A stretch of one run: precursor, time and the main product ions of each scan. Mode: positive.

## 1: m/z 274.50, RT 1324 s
57.0689 ; intensité 100
67.0529 ; intensité 82
71.0838 ; intensité 75
81.0686 ; intensité 110
95.0843 ; intensité 103
123.1144 ; intensité 57
135.1143 ; intensité 57
149.0214 ; intensité 999
150.0249 ; intensité 121
158.1521 ; intensité 170
205.0840 ; intensité 58
265.2507 ; intensité 73
270.2768 ; intensité 809
271.2807 ; intensité 238

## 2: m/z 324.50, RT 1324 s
95.0839 ; intensité 213
121.0984 ; intensité 347
139.1107 ; intensité 223
185.1150 ; intensité 387
241.1780 ; intensité 304
265.2502 ; intensité 276
270.2785 ; intensité 350
283.2237 ; intensité 253
297.2764 ; intensité 483
304.2938 ; intensité 270
312.3608 ; intensité 999
313.2724 ; intensité 782
315.2464 ; intensité 470
319.2967 ; intensité 267

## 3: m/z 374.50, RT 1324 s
81.0704 ; intensité 345
133.1004 ; intensité 344
135.1167 ; intensité 351
149.0231 ; intensité 999
265.2510 ; intensité 476
319.2987 ; intensité 757
336.3233 ; intensité 532
337.3098 ; intensité 448
339.2866 ; intensité 560
354.3326 ; intensité 999
355.3317 ; intensité 371
357.2913 ; intensité 537
363.3055 ; intensité 587
369.3457 ; intensité 721

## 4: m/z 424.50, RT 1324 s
171.1362 ; intensité 999
172.1387 ; intensité 131
387.3242 ; intensité 196
389.3380 ; intensité 121
391.3280 ; intensité 112
401.3382 ; intensité 128
403.3360 ; intensité 230
405.3355 ; intensité 263
411.3239 ; intensité 191
413.3383 ; intensité 139
417.3368 ; intensité 184
419.3267 ; intensité 119
420.3263 ; intensité 128
421.3338 ; intensité 112

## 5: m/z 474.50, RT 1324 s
223.1706 ; intensité 999
279.2314 ; intensité 601
377.3383 ; intensité 381
395.3501 ; intensité 405
403.3545 ; intensité 378
417.3531 ; intensité 394
429.3383 ; intensité 531
431.3512 ; intensité 556
433.3650 ; intensité 414
447.3476 ; intensité 828
449.3628 ; intensité 520
465.3652 ; intensité 569
467.3718 ; intensité 503
469.3335 ; intensité 523

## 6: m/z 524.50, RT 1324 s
391.3543 ; intensité 361
467.3859 ; intensité 279
483.3797 ; intensité 219
485.3951 ; intensité 338
501.3912 ; intensité 760
502.3933 ; intensité 329
503.4053 ; intensité 957
504.4112 ; intensité 437
515.3704 ; intensité 231
517.3843 ; intensité 391
519.3995 ; intensité 430
520.4042 ; intensité 230
521.4166 ; intensité 999
522.4193 ; intensité 525

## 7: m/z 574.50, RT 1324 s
279.2328 ; intensité 265
521.4222 ; intensité 400
522.4265 ; intensité 171
539.4338 ; intensité 163
551.3732 ; intensité 263
553.3883 ; intensité 305
555.3486 ; intensité 257
557.3638 ; intensité 473
558.3738 ; intensité 189
559.3823 ; intensité 453
559.4648 ; intensité 176
561.4114 ; intensité 999
562.4155 ; intensité 380
563.4253 ; intensité 233

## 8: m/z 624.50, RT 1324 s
601.3947 ; intensité 744
601.5125 ; intensité 503
603.4086 ; intensité 999
604.4127 ; intensité 507
605.4203 ; intensité 955
606.4276 ; intensité 592
607.4532 ; intensité 854
609.4615 ; intensité 527
611.4281 ; intensité 584
613.4453 ; intensité 460
615.4474 ; intensité 716
617.4619 ; intensité 559
619.4221 ; intensité 641
621.4208 ; intensité 619

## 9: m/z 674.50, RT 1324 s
184.0737 ; intensité 875
650.4515 ; intensité 570
651.4600 ; intensité 999
652.4556 ; intensité 496
653.4386 ; intensité 531
655.4420 ; intensité 392
657.4030 ; intensité 295
659.4270 ; intensité 299
661.4153 ; intensité 467
663.4438 ; intensité 876
664.4482 ; intensité 536
665.4396 ; intensité 578
671.4138 ; intensité 349
672.5251 ; intensité 521

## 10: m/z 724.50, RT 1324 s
184.0729 ; intensité 999
185.0767 ; intensité 147
701.5558 ; intensité 787
702.5588 ; intensité 426
703.5715 ; intensité 410
704.5674 ; intensité 209
705.4641 ; intensité 157
707.4749 ; intensité 176
715.4544 ; intensité 118
716.5454 ; intensité 209
718.5553 ; intensité 117
719.5540 ; intensité 137
720.5353 ; intensité 129
721.4824 ; intensité 148

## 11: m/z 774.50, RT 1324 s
184.0726 ; intensité 346
185.0769 ; intensité 70
737.4545 ; intensité 93
738.4535 ; intensité 44
751.5589 ; intensité 39
756.5483 ; intensité 69
757.6100 ; intensité 48
758.5696 ; intensité 999
759.5752 ; intensité 628
760.5814 ; intensité 243
761.5884 ; intensité 85
766.5610 ; intensité 55
767.5512 ; intensité 76
771.5410 ; intensité 45

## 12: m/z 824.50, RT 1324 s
184.0746 ; intensité 458
575.5049 ; intensité 235
803.5060 ; intensité 243
804.5583 ; intensité 467
805.5515 ; intensité 337
806.5754 ; intensité 996
807.5807 ; intensité 522
808.5889 ; intensité 647
809.5887 ; intensité 421
810.5879 ; intensité 243
811.5264 ; intensité 239
820.5325 ; intensité 999
821.5369 ; intensité 522
822.5375 ; intensité 436

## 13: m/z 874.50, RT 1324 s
575.5047 ; intensité 574
576.5055 ; intensité 263
599.5014 ; intensité 344
601.5179 ; intensité 395
603.5309 ; intensité 340
851.5492 ; intensité 657
852.5482 ; intensité 378
853.5583 ; intensité 382
854.5609 ; intensité 283
857.5139 ; intensité 390
858.5283 ; intensité 272
870.6152 ; intensité 999
871.6202 ; intensité 621
874.4903 ; intensité 642

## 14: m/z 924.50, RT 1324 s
625.5218 ; intensité 300
627.5344 ; intensité 205
901.5267 ; intensité 759
902.5243 ; intensité 384
903.5528 ; intensité 304
904.5698 ; intensité 219
907.5192 ; intensité 202
910.6016 ; intensité 186
911.4469 ; intensité 494
912.4587 ; intensité 370
914.6445 ; intensité 999
915.6337 ; intensité 683
916.6550 ; intensité 228
924.5002 ; intensité 226

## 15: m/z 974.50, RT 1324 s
309.2760 ; intensité 337
507.2848 ; intensité 277
523.2585 ; intensité 417
951.5360 ; intensité 252
953.5925 ; intensité 266
954.6143 ; intensité 240
957.6328 ; intensité 492
958.6593 ; intensité 999
959.6523 ; intensité 468
960.6019 ; intensité 253
961.4666 ; intensité 334
961.6120 ; intensité 227
963.4700 ; intensité 407
965.4721 ; intensité 235

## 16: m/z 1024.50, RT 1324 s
561.4077 ; intensité 851
577.3784 ; intensité 537
599.3629 ; intensité 532
1001.6687 ; intensité 514
1002.7028 ; intensité 793
1004.6879 ; intensité 585
1006.6599 ; intensité 999
1007.6624 ; intensité 774
1009.5630 ; intensité 533
1013.6696 ; intensité 830
1014.7045 ; intensité 504
1015.5960 ; intensité 833
1019.5796 ; intensité 832
1020.5930 ; intensité 538

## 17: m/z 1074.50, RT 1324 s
543.2249 ; intensité 865
561.4124 ; intensité 847
577.3775 ; intensité 516
615.3492 ; intensité 533
1058.6237 ; intensité 615
1061.6628 ; intensité 766
1062.6216 ; intensité 548
1064.6252 ; intensité 665
1065.6489 ; intensité 633
1066.7084 ; intensité 566
1067.6356 ; intensité 999
1068.6853 ; intensité 634
1069.6554 ; intensité 535
1071.5217 ; intensité 663

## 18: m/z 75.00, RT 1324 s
51.0231 ; intensité 79
53.0027 ; intensité 133
53.0386 ; intensité 108
55.0543 ; intensité 149
59.0495 ; intensité 999
60.0456 ; intensité 209
60.0816 ; intensité 39
61.0326 ; intensité 119
63.9959 ; intensité 41
65.0385 ; intensité 54
69.0460 ; intensité 150
70.0653 ; intensité 63
72.0826 ; intensité 40
73.0650 ; intensité 74

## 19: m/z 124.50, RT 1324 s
58.0658 ; intensité 255
59.0505 ; intensité 999
59.0725 ; intensité 202
65.0391 ; intensité 493
72.0806 ; intensité 324
73.0649 ; intensité 435
77.0382 ; intensité 239
79.0553 ; intensité 217
107.0744 ; intensité 206
108.0814 ; intensité 313
109.0109 ; intensité 317
118.0873 ; intensité 925
121.0295 ; intensité 276
122.0981 ; intensité 325

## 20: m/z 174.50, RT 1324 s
57.0692 ; intensité 108
73.0642 ; intensité 86
79.0544 ; intensité 75
91.0537 ; intensité 87
93.0625 ; intensité 91
102.0894 ; intensité 145
132.0817 ; intensité 79
133.0649 ; intensité 83
135.1009 ; intensité 100
149.0228 ; intensité 235
158.0981 ; intensité 110
158.1550 ; intensité 999
159.1575 ; intensité 79
172.0987 ; intensité 80

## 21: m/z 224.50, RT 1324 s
67.0533 ; intensité 347
79.0517 ; intensité 302
81.0689 ; intensité 344
91.0529 ; intensité 271
93.0690 ; intensité 540
95.0839 ; intensité 359
107.0839 ; intensité 314
109.0999 ; intensité 268
121.0980 ; intensité 310
145.1006 ; intensité 240
149.0224 ; intensité 782
163.1487 ; intensité 361
205.1586 ; intensité 999
219.1719 ; intensité 241

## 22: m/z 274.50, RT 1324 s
57.0698 ; intensité 114
67.0541 ; intensité 75
81.0698 ; intensité 92
95.0861 ; intensité 91
135.1157 ; intensité 67
149.0234 ; intensité 999
150.0276 ; intensité 96
158.1538 ; intensité 194
205.0844 ; intensité 73
251.1993 ; intensité 70
256.2999 ; intensité 67
265.2486 ; intensité 74
270.2781 ; intensité 944
271.2809 ; intensité 278

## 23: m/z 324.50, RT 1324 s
95.0866 ; intensité 230
107.0861 ; intensité 205
139.1126 ; intensité 216
185.1191 ; intensité 353
241.1817 ; intensité 252
265.2503 ; intensité 245
270.2817 ; intensité 331
283.2284 ; intensité 298
297.2788 ; intensité 521
304.3029 ; intensité 221
312.3654 ; intensité 999
313.2775 ; intensité 568
315.2504 ; intensité 356
319.2985 ; intensité 314

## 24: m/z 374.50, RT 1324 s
95.0868 ; intensité 362
135.1178 ; intensité 381
149.0241 ; intensité 999
265.2545 ; intensité 545
319.3004 ; intensité 350
336.3274 ; intensité 503
337.3160 ; intensité 438
339.2914 ; intensité 754
354.3377 ; intensité 844
355.3376 ; intensité 379
357.2971 ; intensité 463
361.2978 ; intensité 417
363.3160 ; intensité 647
369.3480 ; intensité 510

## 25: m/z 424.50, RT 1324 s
171.1378 ; intensité 999
172.1409 ; intensité 147
387.3276 ; intensité 247
389.3400 ; intensité 147
399.3291 ; intensité 143
401.3396 ; intensité 172
403.3513 ; intensité 277
405.3436 ; intensité 272
411.3287 ; intensité 295
413.3444 ; intensité 162
417.3372 ; intensité 249
419.3316 ; intensité 140
420.3318 ; intensité 126
421.3375 ; intensité 122

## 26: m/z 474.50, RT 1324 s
223.1715 ; intensité 999
279.2343 ; intensité 373
411.3288 ; intensité 332
413.3431 ; intensité 311
417.3551 ; intensité 313
429.3418 ; intensité 445
431.3568 ; intensité 484
433.3696 ; intensité 314
447.3517 ; intensité 780
449.3646 ; intensité 403
457.3670 ; intensité 369
465.3684 ; intensité 523
467.3812 ; intensité 337
469.3334 ; intensité 556

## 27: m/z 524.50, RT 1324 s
391.3562 ; intensité 372
465.3740 ; intensité 242
467.3894 ; intensité 282
483.3853 ; intensité 245
485.4004 ; intensité 382
501.3937 ; intensité 939
502.3983 ; intensité 353
503.4087 ; intensité 999
504.4121 ; intensité 467
515.3735 ; intensité 250
517.3862 ; intensité 399
519.4031 ; intensité 500
521.4191 ; intensité 977
522.4213 ; intensité 586

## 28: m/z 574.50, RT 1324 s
279.2350 ; intensité 264
521.4233 ; intensité 355
539.4358 ; intensité 165
551.3764 ; intensité 246
553.3884 ; intensité 293
555.3509 ; intensité 177
557.3652 ; intensité 513
558.3687 ; intensité 245
559.3843 ; intensité 438
559.4681 ; intensité 202
560.3900 ; intensité 182
561.4133 ; intensité 999
562.4166 ; intensité 419
563.4272 ; intensité 247

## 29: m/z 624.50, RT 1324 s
279.2313 ; intensité 493
601.3845 ; intensité 822
603.4086 ; intensité 999
604.4121 ; intensité 546
605.4212 ; intensité 942
606.4225 ; intensité 539
607.4507 ; intensité 806
609.4683 ; intensité 572
613.4357 ; intensité 543
614.4471 ; intensité 517
615.4435 ; intensité 694
617.4504 ; intensité 675
619.4053 ; intensité 857
621.4090 ; intensité 664

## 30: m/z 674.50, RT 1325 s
184.0748 ; intensité 862
607.3925 ; intensité 244
650.4454 ; intensité 520
651.4587 ; intensité 962
652.4657 ; intensité 479
657.4507 ; intensité 284
659.4092 ; intensité 464
661.4122 ; intensité 494
663.4477 ; intensité 999
664.4506 ; intensité 597
665.4522 ; intensité 544
666.4626 ; intensité 321
667.4423 ; intensité 237
672.5259 ; intensité 591

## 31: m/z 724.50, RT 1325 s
184.0727 ; intensité 999
185.0762 ; intensité 105
701.5591 ; intensité 687
702.5622 ; intensité 411
703.4538 ; intensité 100
703.5715 ; intensité 378
704.5716 ; intensité 194
705.5081 ; intensité 135
706.5176 ; intensité 102
707.4679 ; intensité 126
708.4868 ; intensité 117
716.5462 ; intensité 182
719.5541 ; intensité 142
722.5156 ; intensité 114

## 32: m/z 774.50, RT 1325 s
184.0741 ; intensité 344
185.0782 ; intensité 59
737.4567 ; intensité 78
738.4572 ; intensité 49
756.5462 ; intensité 68
757.6123 ; intensité 74
758.5730 ; intensité 999
759.5756 ; intensité 570
760.5829 ; intensité 224
761.5801 ; intensité 96
766.5582 ; intensité 70
767.5643 ; intensité 57
770.5291 ; intensité 44
771.5141 ; intensité 51

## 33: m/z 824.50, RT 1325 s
184.0742 ; intensité 454
575.5027 ; intensité 238
804.5715 ; intensité 419
805.5399 ; intensité 306
806.5737 ; intensité 999
807.5795 ; intensité 579
808.5913 ; intensité 678
809.5876 ; intensité 460
810.5836 ; intensité 206
813.5472 ; intensité 211
815.5490 ; intensité 205
820.5328 ; intensité 936
821.5355 ; intensité 464
822.5410 ; intensité 428

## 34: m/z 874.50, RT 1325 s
575.5040 ; intensité 590
576.5093 ; intensité 298
599.5045 ; intensité 424
601.5195 ; intensité 537
602.5214 ; intensité 289
603.5338 ; intensité 315
851.5519 ; intensité 696
852.5573 ; intensité 336
853.5598 ; intensité 434
857.5209 ; intensité 480
859.5308 ; intensité 285
870.6195 ; intensité 999
871.6188 ; intensité 547
874.4954 ; intensité 669

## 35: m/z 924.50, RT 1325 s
900.5041 ; intensité 246
901.5138 ; intensité 739
902.5214 ; intensité 412
903.5356 ; intensité 303
907.5121 ; intensité 220
909.5728 ; intensité 225
911.4464 ; intensité 531
912.4418 ; intensité 344
913.4592 ; intensité 262
913.5909 ; intensité 233
914.6425 ; intensité 999
915.6320 ; intensité 426
921.4754 ; intensité 216
924.5046 ; intensité 272

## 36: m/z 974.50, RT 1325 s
507.2833 ; intensité 310
523.2521 ; intensité 415
951.5406 ; intensité 357
952.5970 ; intensité 282
954.6341 ; intensité 331
955.6685 ; intensité 330
958.6660 ; intensité 999
959.6602 ; intensité 600
961.4663 ; intensité 379
963.4799 ; intensité 333
963.6221 ; intensité 292
968.6239 ; intensité 324
970.6583 ; intensité 286
971.5797 ; intensité 280

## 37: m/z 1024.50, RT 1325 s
539.4341 ; intensité 466
543.2422 ; intensité 404
557.3642 ; intensité 437
561.4108 ; intensité 604
577.3873 ; intensité 999
1001.6515 ; intensité 447
1003.7057 ; intensité 784
1009.5832 ; intensité 498
1011.6020 ; intensité 488
1013.6395 ; intensité 489
1014.6536 ; intensité 463
1015.6146 ; intensité 527
1019.6806 ; intensité 426
1020.6866 ; intensité 416

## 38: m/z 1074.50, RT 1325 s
543.2343 ; intensité 885
561.4177 ; intensité 999
577.3810 ; intensité 472
578.3895 ; intensité 471
1054.6936 ; intensité 560
1060.6487 ; intensité 560
1064.6681 ; intensité 609
1065.6730 ; intensité 942
1066.6737 ; intensité 999
1067.6736 ; intensité 626
1068.6484 ; intensité 674
1068.7701 ; intensité 468
1071.6827 ; intensité 517
1072.6975 ; intensité 471

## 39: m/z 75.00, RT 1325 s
51.0224 ; intensité 139
52.0280 ; intensité 48
53.0031 ; intensité 208
53.0385 ; intensité 209
55.0541 ; intensité 73
58.0295 ; intensité 45
58.8727 ; intensité 58
59.0496 ; intensité 999
60.0456 ; intensité 295
61.0291 ; intensité 183
65.0402 ; intensité 82
69.0462 ; intensité 177
70.0650 ; intensité 105
71.0693 ; intensité 55

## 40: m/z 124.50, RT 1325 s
58.0662 ; intensité 367
59.0497 ; intensité 680
65.0388 ; intensité 570
67.0522 ; intensité 204
72.0817 ; intensité 229
73.0658 ; intensité 283
77.0381 ; intensité 380
91.0542 ; intensité 259
93.0623 ; intensité 228
106.0661 ; intensité 225
108.0809 ; intensité 214
118.0881 ; intensité 999
121.0295 ; intensité 265
122.0983 ; intensité 425

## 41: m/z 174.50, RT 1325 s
57.0686 ; intensité 126
73.0624 ; intensité 80
93.0584 ; intensité 78
102.0899 ; intensité 149
133.0877 ; intensité 100
135.1057 ; intensité 127
149.0221 ; intensité 255
152.1404 ; intensité 73
158.0950 ; intensité 93
158.1524 ; intensité 999
159.1563 ; intensité 111
162.1117 ; intensité 91
163.0386 ; intensité 74
170.0963 ; intensité 100

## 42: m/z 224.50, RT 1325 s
67.0544 ; intensité 324
79.0550 ; intensité 357
81.0703 ; intensité 368
91.0553 ; intensité 380
93.0707 ; intensité 588
95.0868 ; intensité 284
107.0858 ; intensité 304
135.0829 ; intensité 316
149.0238 ; intensité 861
149.0964 ; intensité 350
163.1465 ; intensité 486
205.1606 ; intensité 999
207.1712 ; intensité 335
220.1826 ; intensité 308

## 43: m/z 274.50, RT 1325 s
57.0695 ; intensité 106
67.0541 ; intensité 78
71.0854 ; intensité 78
81.0695 ; intensité 81
95.0853 ; intensité 84
149.0236 ; intensité 999
150.0282 ; intensité 201
158.1543 ; intensité 160
205.0854 ; intensité 61
247.2416 ; intensité 67
256.3010 ; intensité 64
265.2514 ; intensité 67
270.2796 ; intensité 817
271.2834 ; intensité 212

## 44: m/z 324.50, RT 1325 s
83.0865 ; intensité 201
95.0856 ; intensité 297
121.1005 ; intensité 233
185.1182 ; intensité 416
241.1801 ; intensité 302
247.2431 ; intensité 232
265.2557 ; intensité 322
270.2797 ; intensité 306
283.2273 ; intensité 318
297.2771 ; intensité 531
312.3643 ; intensité 999
313.2726 ; intensité 427
315.2507 ; intensité 328
319.2858 ; intensité 261

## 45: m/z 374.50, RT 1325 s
95.0843 ; intensité 384
121.0994 ; intensité 369
149.0228 ; intensité 999
265.2513 ; intensité 461
319.2966 ; intensité 720
336.3250 ; intensité 444
337.3139 ; intensité 482
338.3374 ; intensité 348
339.2896 ; intensité 568
340.3564 ; intensité 405
354.3361 ; intensité 955
357.3001 ; intensité 732
363.3128 ; intensité 670
369.3510 ; intensité 593

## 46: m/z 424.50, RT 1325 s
171.1379 ; intensité 999
172.1422 ; intensité 161
384.0785 ; intensité 110
387.3241 ; intensité 164
389.3384 ; intensité 109
401.3345 ; intensité 101
403.3275 ; intensité 218
405.3367 ; intensité 199
411.3279 ; intensité 162
413.3414 ; intensité 120
417.3361 ; intensité 180
419.3215 ; intensité 115
420.3305 ; intensité 108
421.3390 ; intensité 113

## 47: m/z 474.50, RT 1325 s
223.1690 ; intensité 999
279.2326 ; intensité 428
411.3244 ; intensité 307
413.3394 ; intensité 292
417.3493 ; intensité 357
429.3408 ; intensité 458
431.3524 ; intensité 463
447.3469 ; intensité 832
449.3618 ; intensité 389
457.3609 ; intensité 359
463.3557 ; intensité 306
465.3644 ; intensité 498
467.3721 ; intensité 334
469.3310 ; intensité 481

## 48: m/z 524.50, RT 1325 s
391.3583 ; intensité 363
465.3745 ; intensité 248
467.3903 ; intensité 275
483.3871 ; intensité 247
485.4008 ; intensité 355
501.3951 ; intensité 944
502.3987 ; intensité 334
503.4107 ; intensité 999
504.4144 ; intensité 474
515.3768 ; intensité 239
517.3875 ; intensité 420
519.4050 ; intensité 471
521.4207 ; intensité 956
522.4267 ; intensité 502

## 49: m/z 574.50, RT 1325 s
279.2342 ; intensité 280
521.4229 ; intensité 324
539.4356 ; intensité 151
551.3763 ; intensité 204
553.3932 ; intensité 238
555.3503 ; intensité 202
557.3643 ; intensité 483
558.3688 ; intensité 215
559.3831 ; intensité 437
559.4675 ; intensité 220
560.4757 ; intensité 151
561.4137 ; intensité 999
562.4179 ; intensité 408
563.4265 ; intensité 232

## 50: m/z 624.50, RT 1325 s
601.3890 ; intensité 816
601.5098 ; intensité 599
602.3871 ; intensité 478
603.4091 ; intensité 999
604.4056 ; intensité 506
605.4238 ; intensité 958
606.4216 ; intensité 544
607.4501 ; intensité 915
608.4585 ; intensité 490
609.4647 ; intensité 764
613.4317 ; intensité 637
615.4517 ; intensité 699
619.4069 ; intensité 737
621.4125 ; intensité 704

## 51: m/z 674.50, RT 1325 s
184.0722 ; intensité 805
650.4446 ; intensité 506
651.4540 ; intensité 947
652.4527 ; intensité 417
653.4445 ; intensité 384
657.4236 ; intensité 293
659.4068 ; intensité 311
661.4140 ; intensité 385
663.4435 ; intensité 999
664.4562 ; intensité 515
665.4348 ; intensité 537
667.4258 ; intensité 370
671.4232 ; intensité 465
672.5267 ; intensité 591

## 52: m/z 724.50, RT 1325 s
184.0733 ; intensité 999
185.0769 ; intensité 98
701.5610 ; intensité 807
702.5626 ; intensité 403
703.4731 ; intensité 98
703.5771 ; intensité 396
704.5723 ; intensité 151
705.4886 ; intensité 170
706.4856 ; intensité 145
713.4622 ; intensité 95
715.4591 ; intensité 130
716.5401 ; intensité 247
718.4814 ; intensité 102
721.4865 ; intensité 119

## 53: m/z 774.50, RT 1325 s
184.0734 ; intensité 371
185.0766 ; intensité 66
737.4521 ; intensité 95
756.5536 ; intensité 60
757.5690 ; intensité 84
758.5704 ; intensité 999
759.5738 ; intensité 640
760.5789 ; intensité 264
761.5836 ; intensité 80
766.5647 ; intensité 73
767.5556 ; intensité 70
768.5460 ; intensité 52
770.5305 ; intensité 56
771.5297 ; intensité 48

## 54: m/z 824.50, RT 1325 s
184.0730 ; intensité 398
575.5016 ; intensité 216
803.4929 ; intensité 213
804.5602 ; intensité 399
805.5551 ; intensité 306
806.5708 ; intensité 999
807.5782 ; intensité 522
808.5846 ; intensité 599
809.5812 ; intensité 420
815.5389 ; intensité 257
817.5585 ; intensité 203
820.5296 ; intensité 947
821.5363 ; intensité 520
822.5372 ; intensité 414

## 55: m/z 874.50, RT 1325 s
575.5007 ; intensité 830
576.5054 ; intensité 424
599.4985 ; intensité 492
601.5173 ; intensité 542
603.5306 ; intensité 336
851.5475 ; intensité 662
852.5449 ; intensité 412
853.5460 ; intensité 511
857.5068 ; intensité 491
858.5267 ; intensité 388
870.6146 ; intensité 999
871.6178 ; intensité 523
872.6107 ; intensité 289
874.4897 ; intensité 701

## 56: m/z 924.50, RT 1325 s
625.5208 ; intensité 286
627.5294 ; intensité 237
900.5125 ; intensité 222
901.5198 ; intensité 753
902.4996 ; intensité 398
903.5480 ; intensité 390
907.5323 ; intensité 241
910.5808 ; intensité 224
911.4417 ; intensité 549
913.4309 ; intensité 267
914.6343 ; intensité 999
915.6165 ; intensité 543
921.4872 ; intensité 325
924.4949 ; intensité 332

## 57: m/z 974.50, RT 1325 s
523.2561 ; intensité 304
545.2322 ; intensité 296
952.5801 ; intensité 263
953.5427 ; intensité 307
954.6334 ; intensité 360
956.6220 ; intensité 295
957.5811 ; intensité 599
958.6566 ; intensité 999
959.6567 ; intensité 490
960.6678 ; intensité 353
961.4614 ; intensité 341
964.4862 ; intensité 277
965.4885 ; intensité 400
972.6031 ; intensité 317

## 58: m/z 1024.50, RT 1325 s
543.2257 ; intensité 592
561.4163 ; intensité 732
577.3862 ; intensité 824
1002.6821 ; intensité 999
1003.6543 ; intensité 593
1004.1506 ; intensité 804
1004.6958 ; intensité 891
1005.6604 ; intensité 562
1006.6470 ; intensité 859
1009.5682 ; intensité 596
1013.5879 ; intensité 560
1017.5944 ; intensité 649
1018.6568 ; intensité 580
1019.6797 ; intensité 687

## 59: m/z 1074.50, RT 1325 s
521.4153 ; intensité 457
539.4340 ; intensité 464
543.2303 ; intensité 737
561.4097 ; intensité 814
577.3848 ; intensité 491
615.3450 ; intensité 467
1053.6381 ; intensité 414
1055.6840 ; intensité 415
1061.5995 ; intensité 430
1062.6521 ; intensité 392
1064.6630 ; intensité 354
1066.6917 ; intensité 999
1067.6583 ; intensité 999
1072.6544 ; intensité 664

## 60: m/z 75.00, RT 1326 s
51.0213 ; intensité 69
53.0029 ; intensité 152
53.0375 ; intensité 96
55.0534 ; intensité 80
58.0270 ; intensité 69
59.0496 ; intensité 999
60.0451 ; intensité 297
61.0334 ; intensité 127
63.0191 ; intensité 37
65.0381 ; intensité 85
69.0444 ; intensité 193
70.0672 ; intensité 49
72.0799 ; intensité 37
73.0660 ; intensité 27

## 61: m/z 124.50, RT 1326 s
58.0651 ; intensité 529
59.0489 ; intensité 696
65.0381 ; intensité 480
72.0796 ; intensité 215
73.0622 ; intensité 290
77.0380 ; intensité 330
79.0507 ; intensité 330
91.0532 ; intensité 232
92.0491 ; intensité 217
106.0642 ; intensité 229
108.0787 ; intensité 304
118.0837 ; intensité 999
121.0266 ; intensité 342
122.0938 ; intensité 437

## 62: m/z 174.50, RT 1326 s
57.0693 ; intensité 92
91.0545 ; intensité 85
93.0628 ; intensité 99
102.0899 ; intensité 180
107.0795 ; intensité 122
135.1069 ; intensité 141
149.0229 ; intensité 231
156.0774 ; intensité 114
158.0975 ; intensité 98
158.1537 ; intensité 999
159.1573 ; intensité 106
163.1253 ; intensité 93
170.0976 ; intensité 107
171.1429 ; intensité 97

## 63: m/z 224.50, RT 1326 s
67.0553 ; intensité 336
79.0559 ; intensité 356
81.0709 ; intensité 311
91.0548 ; intensité 246
93.0706 ; intensité 558
95.0864 ; intensité 285
107.0875 ; intensité 331
121.1025 ; intensité 414
135.0830 ; intensité 287
149.0243 ; intensité 548
163.1492 ; intensité 535
205.1596 ; intensité 999
207.1728 ; intensité 234
220.1861 ; intensité 241

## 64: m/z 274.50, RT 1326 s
57.0706 ; intensité 111
67.0554 ; intensité 99
71.0861 ; intensité 81
81.0704 ; intensité 130
95.0860 ; intensité 109
135.1175 ; intensité 74
149.0242 ; intensité 999
150.0273 ; intensité 89
158.1550 ; intensité 188
251.2015 ; intensité 80
256.3006 ; intensité 85
265.2517 ; intensité 77
270.2800 ; intensité 902
271.2837 ; intensité 282

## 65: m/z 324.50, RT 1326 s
95.0845 ; intensité 375
135.1161 ; intensité 302
147.0799 ; intensité 287
185.1168 ; intensité 450
241.1774 ; intensité 335
265.2519 ; intensité 340
270.2785 ; intensité 405
283.2274 ; intensité 299
297.2759 ; intensité 707
312.3597 ; intensité 999
313.2732 ; intensité 504
313.3657 ; intensité 287
315.2485 ; intensité 594
319.2910 ; intensité 286

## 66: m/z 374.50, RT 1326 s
135.1164 ; intensité 398
149.0227 ; intensité 843
265.2544 ; intensité 631
319.2929 ; intensité 679
336.3254 ; intensité 618
337.3182 ; intensité 455
339.2910 ; intensité 749
354.3374 ; intensité 999
355.3366 ; intensité 403
357.2954 ; intensité 634
361.2694 ; intensité 333
363.3084 ; intensité 738
369.3498 ; intensité 745
370.3552 ; intensité 347

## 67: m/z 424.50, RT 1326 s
171.1381 ; intensité 999
172.1418 ; intensité 119
387.3264 ; intensité 194
389.3426 ; intensité 138
399.3246 ; intensité 108
401.3419 ; intensité 131
403.3346 ; intensité 235
405.3402 ; intensité 264
411.3271 ; intensité 208
413.3416 ; intensité 135
417.3378 ; intensité 195
419.3150 ; intensité 138
420.3305 ; intensité 143
421.3356 ; intensité 131

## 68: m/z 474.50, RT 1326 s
223.1697 ; intensité 999
279.2321 ; intensité 573
377.3421 ; intensité 379
389.3428 ; intensité 366
413.3441 ; intensité 379
417.3561 ; intensité 380
429.3374 ; intensité 526
431.3548 ; intensité 532
433.3679 ; intensité 417
447.3498 ; intensité 904
449.3622 ; intensité 474
457.3657 ; intensité 385
465.3670 ; intensité 630
469.3316 ; intensité 461

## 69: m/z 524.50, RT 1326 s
391.3587 ; intensité 366
465.3752 ; intensité 296
467.3900 ; intensité 309
483.3846 ; intensité 231
485.3998 ; intensité 351
501.3947 ; intensité 973
502.3981 ; intensité 414
503.4099 ; intensité 999
504.4148 ; intensité 468
517.3905 ; intensité 427
519.4046 ; intensité 492
520.4077 ; intensité 217
521.4190 ; intensité 944
522.4252 ; intensité 559

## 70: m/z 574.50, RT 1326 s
279.2343 ; intensité 238
521.4222 ; intensité 298
550.6300 ; intensité 158
551.3747 ; intensité 202
553.3900 ; intensité 256
555.3525 ; intensité 196
557.3657 ; intensité 487
558.3713 ; intensité 215
559.3833 ; intensité 401
559.4664 ; intensité 181
560.3887 ; intensité 178
561.4131 ; intensité 999
562.4189 ; intensité 403
563.4268 ; intensité 241

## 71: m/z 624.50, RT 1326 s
601.3887 ; intensité 735
601.5133 ; intensité 452
603.4053 ; intensité 839
604.4133 ; intensité 471
605.4193 ; intensité 955
606.4273 ; intensité 463
607.4509 ; intensité 999
608.4576 ; intensité 489
609.4637 ; intensité 532
613.4351 ; intensité 503
615.4534 ; intensité 660
617.4648 ; intensité 535
619.4028 ; intensité 744
621.4173 ; intensité 567

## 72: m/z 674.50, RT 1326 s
184.0730 ; intensité 897
650.4449 ; intensité 639
651.4551 ; intensité 862
652.4559 ; intensité 498
657.4046 ; intensité 342
659.4072 ; intensité 560
661.4102 ; intensité 600
663.4479 ; intensité 999
664.4608 ; intensité 579
665.4377 ; intensité 505
666.4407 ; intensité 411
667.4382 ; intensité 326
671.4194 ; intensité 495
672.5270 ; intensité 435

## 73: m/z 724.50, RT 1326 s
184.0735 ; intensité 999
185.0760 ; intensité 108
701.5596 ; intensité 747
702.5645 ; intensité 445
703.5750 ; intensité 423
704.5754 ; intensité 232
705.4725 ; intensité 138
708.4888 ; intensité 115
709.4752 ; intensité 138
715.4740 ; intensité 110
716.5488 ; intensité 171
717.5277 ; intensité 139
720.5371 ; intensité 149
721.5090 ; intensité 99

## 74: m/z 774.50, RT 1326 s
184.0739 ; intensité 369
185.0783 ; intensité 55
737.4552 ; intensité 80
738.4575 ; intensité 42
756.5563 ; intensité 66
758.5714 ; intensité 999
759.5761 ; intensité 608
760.5797 ; intensité 263
761.5864 ; intensité 87
766.5673 ; intensité 72
767.5579 ; intensité 58
768.5455 ; intensité 50
770.5313 ; intensité 42
771.5439 ; intensité 37

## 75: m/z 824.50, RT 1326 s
184.0729 ; intensité 448
575.5039 ; intensité 273
803.4978 ; intensité 248
804.5474 ; intensité 544
805.5449 ; intensité 352
806.5693 ; intensité 999
807.5726 ; intensité 581
808.5790 ; intensité 710
809.5880 ; intensité 438
815.5398 ; intensité 223
818.5583 ; intensité 225
820.5262 ; intensité 916
821.5308 ; intensité 535
822.5321 ; intensité 412

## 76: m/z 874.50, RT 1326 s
575.5046 ; intensité 640
576.5038 ; intensité 384
599.5039 ; intensité 468
601.5199 ; intensité 669
603.5316 ; intensité 321
851.5465 ; intensité 854
852.5499 ; intensité 525
853.5599 ; intensité 442
857.5229 ; intensité 592
858.5325 ; intensité 347
859.5479 ; intensité 367
870.6208 ; intensité 999
871.6122 ; intensité 492
874.4960 ; intensité 742

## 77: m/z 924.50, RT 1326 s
900.5044 ; intensité 345
901.5196 ; intensité 999
902.5137 ; intensité 592
903.5317 ; intensité 527
904.5528 ; intensité 310
907.5426 ; intensité 333
909.5620 ; intensité 340
911.4489 ; intensité 710
912.4561 ; intensité 302
913.4672 ; intensité 320
914.6403 ; intensité 961
915.6464 ; intensité 718
921.4847 ; intensité 340
924.5019 ; intensité 357

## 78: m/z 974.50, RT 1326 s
507.2863 ; intensité 361
543.2390 ; intensité 482
545.2404 ; intensité 368
953.6253 ; intensité 410
954.6293 ; intensité 579
955.6284 ; intensité 350
957.6473 ; intensité 410
958.6637 ; intensité 999
959.6539 ; intensité 583
963.4882 ; intensité 446
964.4797 ; intensité 334
965.4952 ; intensité 343
968.6871 ; intensité 342
972.6512 ; intensité 301

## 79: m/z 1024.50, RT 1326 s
543.2311 ; intensité 653
561.4111 ; intensité 568
1002.6959 ; intensité 522
1006.6491 ; intensité 714
1007.6041 ; intensité 570
1007.6868 ; intensité 554
1008.6476 ; intensité 428
1011.6098 ; intensité 999
1012.5505 ; intensité 540
1015.5784 ; intensité 815
1018.6469 ; intensité 685
1022.6529 ; intensité 447
1022.7522 ; intensité 446
1022.9827 ; intensité 432

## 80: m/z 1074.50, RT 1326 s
521.4150 ; intensité 391
543.2300 ; intensité 695
561.4062 ; intensité 999
577.3837 ; intensité 744
615.3496 ; intensité 364
1050.7020 ; intensité 498
1051.6096 ; intensité 499
1053.6235 ; intensité 462
1062.6517 ; intensité 412
1063.7074 ; intensité 424
1065.7200 ; intensité 547
1066.6957 ; intensité 519
1067.7179 ; intensité 787
1069.6946 ; intensité 505

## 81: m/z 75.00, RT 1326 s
51.0223 ; intensité 82
53.0024 ; intensité 125
53.0384 ; intensité 122
55.0540 ; intensité 64
56.0472 ; intensité 34
58.0288 ; intensité 35
59.0494 ; intensité 999
60.0453 ; intensité 272
61.0315 ; intensité 112
65.0386 ; intensité 63
67.0521 ; intensité 49
69.0451 ; intensité 93
70.0652 ; intensité 105
72.0800 ; intensité 32

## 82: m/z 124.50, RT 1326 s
58.0653 ; intensité 652
59.0485 ; intensité 890
65.0385 ; intensité 807
73.0640 ; intensité 421
77.0381 ; intensité 368
79.0552 ; intensité 309
91.0536 ; intensité 400
93.0563 ; intensité 600
108.0778 ; intensité 407
109.0092 ; intensité 359
118.0866 ; intensité 999
119.0840 ; intensité 348
121.0280 ; intensité 436
122.0963 ; intensité 451

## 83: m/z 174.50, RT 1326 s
57.0692 ; intensité 123
73.0639 ; intensité 82
93.0655 ; intensité 122
102.0904 ; intensité 158
117.0648 ; intensité 87
135.1116 ; intensité 123
149.0242 ; intensité 209
158.0982 ; intensité 92
158.1542 ; intensité 999
159.1562 ; intensité 104
162.1253 ; intensité 85
170.0963 ; intensité 130
171.1400 ; intensité 72
172.1060 ; intensité 80

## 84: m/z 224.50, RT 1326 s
67.0545 ; intensité 263
79.0549 ; intensité 295
81.0706 ; intensité 265
91.0547 ; intensité 217
93.0707 ; intensité 577
95.0868 ; intensité 311
107.0853 ; intensité 305
121.1030 ; intensité 393
131.0865 ; intensité 222
135.0815 ; intensité 379
149.0239 ; intensité 616
149.0977 ; intensité 291
163.1497 ; intensité 593
205.1605 ; intensité 999

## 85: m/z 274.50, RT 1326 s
57.0710 ; intensité 91
67.0552 ; intensité 73
71.0862 ; intensité 61
81.0706 ; intensité 89
95.0860 ; intensité 90
135.1179 ; intensité 60
149.0243 ; intensité 999
150.0276 ; intensité 96
158.1550 ; intensité 134
245.2280 ; intensité 63
247.2422 ; intensité 63
265.2557 ; intensité 78
270.2807 ; intensité 658
271.2853 ; intensité 183

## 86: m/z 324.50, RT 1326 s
95.0869 ; intensité 249
121.1009 ; intensité 270
135.1173 ; intensité 208
185.1185 ; intensité 359
241.1799 ; intensité 267
265.2518 ; intensité 320
270.2822 ; intensité 318
283.2260 ; intensité 324
297.2787 ; intensité 504
304.2934 ; intensité 257
312.3626 ; intensité 999
313.2746 ; intensité 561
315.2523 ; intensité 476
319.2983 ; intensité 260

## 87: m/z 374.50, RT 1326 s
121.1014 ; intensité 366
149.0243 ; intensité 966
265.2551 ; intensité 786
319.2998 ; intensité 698
336.3276 ; intensité 494
337.3140 ; intensité 493
338.3276 ; intensité 362
339.2900 ; intensité 828
354.3351 ; intensité 854
355.3316 ; intensité 451
357.2969 ; intensité 999
361.2834 ; intensité 427
369.3503 ; intensité 621
372.3497 ; intensité 459

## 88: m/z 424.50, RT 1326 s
171.1393 ; intensité 999
387.3287 ; intensité 255
389.3431 ; intensité 163
399.3283 ; intensité 142
401.3413 ; intensité 147
403.3530 ; intensité 257
404.3424 ; intensité 153
405.3401 ; intensité 291
411.3288 ; intensité 256
413.3418 ; intensité 181
417.3386 ; intensité 231
419.3251 ; intensité 185
420.3323 ; intensité 153
421.3366 ; intensité 146

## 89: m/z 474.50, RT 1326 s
223.1706 ; intensité 999
279.2354 ; intensité 426
411.3300 ; intensité 355
413.3446 ; intensité 348
429.3426 ; intensité 421
431.3546 ; intensité 472
433.3679 ; intensité 341
447.3495 ; intensité 871
449.3642 ; intensité 424
457.3672 ; intensité 425
463.3623 ; intensité 323
465.3709 ; intensité 630
467.3808 ; intensité 324
469.3325 ; intensité 538

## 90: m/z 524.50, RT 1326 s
391.3577 ; intensité 314
465.3737 ; intensité 281
467.3875 ; intensité 279
483.3846 ; intensité 256
485.4000 ; intensité 350
501.3941 ; intensité 999
502.3986 ; intensité 451
503.4076 ; intensité 900
504.4127 ; intensité 429
515.3757 ; intensité 210
517.3870 ; intensité 397
519.4048 ; intensité 467
521.4191 ; intensité 911
522.4233 ; intensité 541

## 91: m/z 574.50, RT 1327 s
279.2323 ; intensité 272
521.4199 ; intensité 397
522.4242 ; intensité 176
551.3707 ; intensité 214
553.3877 ; intensité 254
555.3466 ; intensité 227
557.3621 ; intensité 495
558.3647 ; intensité 218
559.3799 ; intensité 409
559.4665 ; intensité 167
560.3810 ; intensité 177
561.4086 ; intensité 999
562.4134 ; intensité 391
563.4222 ; intensité 239

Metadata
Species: Homo sapiens
MS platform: TripleTOF 5600+
Study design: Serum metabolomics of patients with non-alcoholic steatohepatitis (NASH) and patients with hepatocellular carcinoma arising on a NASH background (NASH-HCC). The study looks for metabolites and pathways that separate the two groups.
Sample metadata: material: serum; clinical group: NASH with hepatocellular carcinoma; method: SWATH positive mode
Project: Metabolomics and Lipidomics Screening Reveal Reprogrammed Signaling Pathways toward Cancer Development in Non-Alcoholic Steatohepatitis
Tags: NASH, HCC, Cancer, Metabolomics
Accession: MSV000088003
